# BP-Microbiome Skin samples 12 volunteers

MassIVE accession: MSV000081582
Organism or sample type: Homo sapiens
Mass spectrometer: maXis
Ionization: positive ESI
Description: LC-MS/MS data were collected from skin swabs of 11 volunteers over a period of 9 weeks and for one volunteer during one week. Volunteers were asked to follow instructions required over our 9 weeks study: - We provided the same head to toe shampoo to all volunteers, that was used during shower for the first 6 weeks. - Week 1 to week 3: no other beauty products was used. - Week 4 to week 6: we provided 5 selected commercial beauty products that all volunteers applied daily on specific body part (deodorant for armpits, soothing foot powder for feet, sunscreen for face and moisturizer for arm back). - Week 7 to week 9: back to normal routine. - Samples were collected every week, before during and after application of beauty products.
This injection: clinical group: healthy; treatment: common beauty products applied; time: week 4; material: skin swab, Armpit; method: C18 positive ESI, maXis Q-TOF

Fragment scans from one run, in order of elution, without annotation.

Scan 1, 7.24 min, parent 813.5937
99.084 22
103.070 15
117.092 39
156.019 12
157.122 100
214.134 15
215.163 43
215.186 16
216.170 19
273.205 12
311.292 34
331.251 13
342.843 12
389.304 14
447.338 12
530.774 15
750.516 12
813.596 17

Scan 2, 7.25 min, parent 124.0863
106.095 11
124.086 100

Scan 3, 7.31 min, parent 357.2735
97.096 19
109.099 17
114.090 28
115.076 21
115.112 18
117.091 100
118.095 22
119.072 17
119.093 19
175.133 24
233.170 22
255.119 27
296.163 17
333.318 24
336.373 19
338.347 62
339.249 20
339.349 20

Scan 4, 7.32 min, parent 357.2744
98.080 32
99.077 37
101.098 30
108.084 34
115.113 36
117.092 100
161.927 26
175.134 48
176.104 30
233.179 33
234.173 26
254.110 26
311.165 32
315.302 27
332.299 30
338.347 37
339.348 29
355.286 28

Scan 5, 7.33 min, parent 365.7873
107.970 44
115.111 52
115.125 54
117.090 89
162.013 51
167.079 40
173.154 59
175.138 75
219.095 41
228.832 42
233.173 42
251.181 46
253.094 51
291.213 100
291.715 46
297.921 49
307.312 43
347.185 38

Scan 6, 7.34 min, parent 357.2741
103.048 23
105.059 22
115.078 28
115.109 49
117.090 100
117.108 32
118.093 26
162.996 31
176.133 22
223.214 25
233.173 51
243.088 26
247.115 30
307.166 33
332.303 42
333.293 25
338.343 43
339.364 31

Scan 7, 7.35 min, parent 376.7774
81.032 34
82.031 38
107.090 32
107.968 37
109.066 34
115.112 100
116.112 32
117.090 36
117.117 37
173.157 36
177.137 32
232.128 43
262.877 31
272.208 32
278.887 37
318.941 31
319.222 35
347.222 40

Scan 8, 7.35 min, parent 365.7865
76.100 36
81.028 28
101.096 28
108.086 51
115.076 39
115.112 62
117.091 100
148.122 31
159.136 32
173.151 92
175.137 46
225.154 17
231.196 34
255.125 30
303.291 39
327.193 25
345.214 43
347.289 30

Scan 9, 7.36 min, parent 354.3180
101.100 33
115.071 35
117.091 45
135.084 58
183.988 25
197.067 26
215.211 38
282.283 30
283.192 28
294.312 27
313.174 30
313.289 29
331.301 76
332.305 25
333.311 26
338.206 34
338.340 100
354.315 66

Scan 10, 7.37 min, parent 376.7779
81.030 77
87.040 59
115.111 58
116.112 45
117.090 100
125.029 47
173.156 50
207.100 45
214.145 52
224.025 54
229.075 50
231.192 53
233.152 48
291.216 53
334.153 61
334.269 57
347.174 45
369.260 50

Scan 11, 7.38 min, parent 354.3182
99.063 48
113.078 61
115.056 52
121.065 54
124.073 50
149.135 45
173.154 45
189.125 57
216.929 52
297.149 60
299.181 47
303.193 71
310.320 47
311.056 58
313.290 100
332.308 68
332.355 89
338.339 46

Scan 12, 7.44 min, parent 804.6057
89.060 17
133.083 38
140.092 18
154.173 19
177.116 29
197.217 27
267.179 26
311.295 20
328.260 19
594.677 20
628.332 22
671.458 18
735.519 27
736.515 21
746.025 20
786.884 25
802.597 19
804.600 100

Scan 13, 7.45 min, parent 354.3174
111.064 29
117.076 40
125.074 40
127.092 29
161.138 28
184.077 26
191.107 36
214.250 34
216.008 25
252.263 39
268.811 25
286.985 28
313.295 29
331.148 32
331.304 100
332.306 38
332.875 31
343.690 32

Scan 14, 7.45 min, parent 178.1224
91.056 19
101.951 21
119.056 17
120.004 12
125.963 17
128.954 10
136.089 16
161.060 19
178.124 100

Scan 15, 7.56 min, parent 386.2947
88.116 11
92.068 10
98.875 10
115.076 23
115.111 58
117.091 100
119.091 9
173.116 10
173.153 27
175.134 55
175.177 10
233.174 43
251.191 10
278.067 11
289.191 11
291.247 11
367.276 10
384.194 14

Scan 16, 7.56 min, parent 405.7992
81.030 34
101.098 12
115.112 98
117.091 28
117.112 13
166.125 13
171.134 11
173.153 68
185.134 23
214.155 23
231.198 20
233.174 13
243.173 16
272.199 21
319.165 14
319.197 12
391.341 100
392.346 19

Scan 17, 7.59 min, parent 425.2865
115.076 2
137.132 3
167.041 2
186.200 3
203.132 3
238.108 3
246.109 2
272.848 3
278.969 2
349.140 2
366.732 3
367.284 2
390.164 3
414.257 3
416.274 3
419.192 2
423.218 3
425.286 100

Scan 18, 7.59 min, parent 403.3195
81.031 26
101.096 35
115.076 18
115.113 100
117.090 39
145.130 26
171.139 34
172.143 17
173.153 58
175.134 19
185.136 17
191.134 21
196.005 18
216.926 20
231.192 41
289.234 20
291.225 18
369.260 30

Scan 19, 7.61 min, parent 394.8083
81.030 27
115.111 59
117.090 62
173.154 100
174.150 13
175.131 46
191.163 17
214.151 14
231.195 17
233.176 23
234.186 13
249.212 12
272.188 12
273.170 13
289.241 16
291.215 15
311.216 12
347.278 19

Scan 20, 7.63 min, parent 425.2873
80.951 3
88.076 4
198.859 4
201.972 2
207.074 3
216.923 2
224.123 3
307.117 3
310.127 3
331.241 3
341.831 3
365.150 2
388.195 3
389.226 3
414.265 3
420.385 2
423.255 2
425.285 100

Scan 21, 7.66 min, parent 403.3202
80.949 25
101.095 38
115.113 70
117.091 100
149.028 28
157.084 26
173.157 42
175.133 82
184.890 25
185.134 62
193.148 33
214.157 29
231.192 33
233.173 34
249.237 30
271.205 25
290.227 29
371.306 27

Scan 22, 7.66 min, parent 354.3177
85.047 47
99.059 45
99.081 52
123.041 38
129.092 35
132.090 42
157.161 38
226.959 55
231.162 42
242.855 37
288.907 48
295.271 38
312.207 56
331.303 100
332.312 80
338.173 44
338.338 39
344.387 43

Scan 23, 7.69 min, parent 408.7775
115.113 31
116.113 38
150.041 31
157.124 33
164.933 26
171.135 30
176.064 32
186.135 43
203.182 30
246.178 33
251.045 35
293.245 27
296.977 25
336.187 28
391.154 33
391.332 32
407.202 30
408.783 100

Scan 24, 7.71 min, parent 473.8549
76.076 12
81.029 17
95.083 12
99.081 43
115.074 15
117.090 42
157.122 100
175.133 27
176.138 12
206.143 13
215.168 22
233.175 30
273.206 19
274.084 12
289.201 13
349.261 21
471.328 12
471.359 25

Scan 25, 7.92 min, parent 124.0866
107.059 7
124.087 100

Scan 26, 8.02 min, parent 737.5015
115.073 23
115.111 89
117.091 59
118.092 29
124.080 31
133.982 29
173.151 100
174.141 22
175.133 26
189.152 27
204.170 27
233.178 29
291.213 30
294.237 24
324.908 25
473.304 30
563.297 24
735.663 28

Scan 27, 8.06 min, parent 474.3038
115.112 22
117.090 36
154.054 18
173.155 38
175.136 26
191.022 23
203.089 15
231.053 25
233.058 16
247.050 18
250.058 15
281.182 15
289.241 15
455.373 17
471.304 16
472.294 56
472.795 30
474.308 100

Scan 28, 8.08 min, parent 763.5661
87.046 13
115.075 22
115.112 71
117.092 100
118.097 33
157.124 17
173.154 83
174.157 27
175.133 43
184.071 26
195.007 13
232.180 15
233.173 72
266.862 14
291.219 28
349.260 28
364.258 13
556.079 14

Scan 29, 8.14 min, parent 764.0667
115.076 23
115.111 44
117.090 89
155.105 12
173.153 100
174.157 31
175.132 45
176.135 17
191.132 13
203.166 13
231.196 29
232.185 12
233.177 60
234.180 21
291.215 28
391.237 13
407.300 19
523.384 14

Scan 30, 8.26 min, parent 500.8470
115.109 65
129.958 18
173.153 100
173.181 21
174.157 23
175.137 25
191.020 24
209.029 38
249.058 35
251.046 18
289.093 20
289.235 25
291.226 29
305.085 20
307.106 24
309.099 20
348.205 20
365.291 20

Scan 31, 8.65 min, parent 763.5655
99.080 15
101.096 12
115.074 15
115.112 69
117.092 85
159.138 10
173.154 100
174.155 7
175.132 69
203.162 10
231.197 22
233.175 31
291.215 32
292.214 7
349.265 12
407.302 9
465.343 15
553.362 7

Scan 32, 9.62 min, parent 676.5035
101.096 12
115.076 10
115.111 91
116.116 11
117.091 100
157.123 9
173.153 73
174.156 11
175.134 47
231.195 17
233.175 36
280.186 6
289.234 9
291.217 23
350.263 7
367.271 6
407.301 10
523.378 8

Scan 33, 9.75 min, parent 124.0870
84.075 11
124.088 100

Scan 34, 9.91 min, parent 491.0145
115.113 79
129.096 30
157.101 31
173.152 100
174.102 28
174.157 35
185.135 54
186.124 51
214.153 54
216.915 29
226.949 68
231.129 31
231.196 74
231.226 60
260.165 44
272.196 35
289.249 32
311.218 42

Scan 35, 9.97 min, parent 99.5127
74.939 14
78.990 21
79.015 16
87.007 16
88.005 83
88.023 15
89.001 42
90.948 19
97.008 98
97.026 18
97.954 14
97.990 13
98.005 100

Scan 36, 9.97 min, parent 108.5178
87.005 23
89.014 21
90.950 19
97.016 26
98.011 100

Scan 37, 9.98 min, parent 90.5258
79.022 30
82.017 6
84.080 16
87.006 33
88.003 100
88.024 66
89.001 58

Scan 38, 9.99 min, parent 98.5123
77.998 4
82.997 2
86.007 4
86.107 3
87.004 100
88.004 4
88.024 4
90.947 4
91.011 4
91.030 4
92.998 3
96.010 27
97.010 10

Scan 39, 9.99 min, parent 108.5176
77.997 22
86.005 19
87.004 100
88.931 15
89.006 18
90.009 10
96.009 40
98.928 11
98.998 9
99.026 6
99.123 10
99.997 11
100.115 11

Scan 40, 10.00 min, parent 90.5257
77.948 2
77.999 31
79.019 13
84.970 3
87.004 100
88.006 21
88.023 30
